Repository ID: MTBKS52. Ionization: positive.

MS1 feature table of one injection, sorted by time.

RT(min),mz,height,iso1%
18.25,140.946,9.1e0,-
18.27,310.849,3.2e1,-
18.27,108.965,1.0e1,-
18.27,115.962,3.1e1,-
18.28,112.959,3.0e1,-
18.28,100.929,1.1e1,-
18.29,246.858,6.2e1,-
18.29,311.856,9.1e0,-
18.30,293.843,3.4e1,-
18.30,144.980,1.1e1,-
18.32,186.955,6.6e1,-
18.32,111.972,3.6e1,-
18.33,145.929,4.1e1,-
18.33,163.945,1.0e1,-
18.34,144.936,1.3e1,-
18.34,100.509,9.1e0,-
18.36,107.951,1.6e1,-
18.36,129.948,8.7e0,-
18.37,275.894,1.5e1,-
18.38,137.959,8.1e0,-
18.39,138.972,1.0e1,-
18.40,263.865,2.9e1,-
18.41,139.963,4.3e1,-
18.42,112.958,1.9e1,-
18.42,293.844,1.3e1,-
18.42,262.859,1.3e1,-
18.43,115.963,1.7e1,-
18.43,146.937,1.7e1,-
18.45,137.967,1.6e1,-
18.45,135.941,1.5e1,-
18.46,100.930,1.8e1,-
18.48,295.851,8.1e0,-
18.49,139.965,3.1e1,-
18.49,111.970,2.2e1,-
18.49,156.966,1.0e1,-
18.49,140.953,1.1e1,-
18.50,117.935,3.2e1,-
18.52,414.740,2.1e1,-
18.54,263.862,1.8e1,-
18.54,142.962,3.3e1,-
18.54,135.946,2.4e1,-
18.54,100.507,8.1e0,-
18.55,111.965,1.7e1,-
18.56,143.958,3.7e1,-
18.56,182.976,2.9e1,-
18.57,107.946,1.7e1,-
18.58,101.967,9.1e0,-
18.60,128.951,5.0e1,-
18.60,156.963,9.1e0,-
18.61,142.959,3.5e1,-
18.62,258.886,4.4e1,-
18.65,263.868,1.4e1,-
18.67,246.866,2.3e1,-
18.67,259.885,8.1e0,-
18.68,146.937,2.3e1,-
18.69,142.957,2.6e1,-
18.69,193.919,2.6e1,-
18.69,135.943,2.3e1,-
18.69,338.837,1.6e1,-
18.70,118.940,5.2e1,-
18.71,115.965,9.1e0,-
18.74,139.966,2.6e1,-
18.74,107.951,1.6e1,-
18.74,235.866,1.0e1,-
18.74,111.967,1.0e1,-
18.76,140.989,9.1e0,-
18.79,114.968,2.2e1,-
18.79,112.958,9.1e0,-
18.81,142.961,2.9e1,-
18.81,100.927,1.1e1,-
18.82,135.947,2.4e1,-
18.84,139.964,2.3e1,-
18.85,145.928,3.7e1,-
18.85,186.958,3.0e1,-
18.85,163.938,1.3e1,-
18.87,146.938,2.0e1,-
18.87,107.951,1.7e1,-
18.87,101.963,9.1e0,-
18.87,195.907,9.0e0,-
18.89,142.963,2.9e1,-
18.89,112.955,1.0e1,-
18.89,262.856,8.1e0,-
18.90,193.924,1.8e1,-
18.92,135.944,2.8e1,-
18.94,128.950,5.0e1,-
18.94,100.929,1.4e1,-
18.94,246.853,1.1e1,-
18.95,241.883,1.0e1,-
18.96,128.031,7.6e0,-
18.98,115.970,9.9e0,-
18.98,186.956,2.6e1,-
18.99,100.934,1.8e1,-
18.99,144.961,7.2e0,-
19.00,408.783,9.1e0,-
19.02,143.956,3.0e1,-
19.02,146.936,2.0e1,-
19.03,135.946,2.8e1,-
19.04,107.951,1.7e1,-
19.04,159.965,1.4e1,-
19.04,414.742,8.1e0,-
19.06,193.922,1.3e1,-
19.06,114.972,9.1e0,-
19.08,163.941,1.5e1,-
19.09,149.946,8.1e0,-
19.09,143.956,3.0e1,-
19.09,135.942,2.6e1,-
19.13,145.932,4.7e1,-
19.13,146.936,1.8e1,-
19.14,139.963,1.4e1,-
19.15,118.942,4.5e1,-
19.17,145.929,4.3e1,-
19.19,116.946,7.1e0,-
19.20,186.956,2.6e1,-
19.22,262.859,9.1e0,-
19.23,139.963,2.2e1,-
19.23,263.873,1.4e1,-
19.24,113.962,5.8e1,-
19.25,100.930,1.4e1,-
19.26,156.964,9.1e0,-
19.28,130.968,3.5e1,-
19.28,258.884,1.4e1,-
19.29,107.951,1.4e1,-
19.30,159.963,1.2e1,-
19.31,145.930,4.2e1,-
19.36,105.958,9.1e0,-
19.36,139.956,1.2e1,-
19.38,107.948,1.4e1,-
19.38,100.933,1.0e1,-
19.42,182.970,9.1e0,-
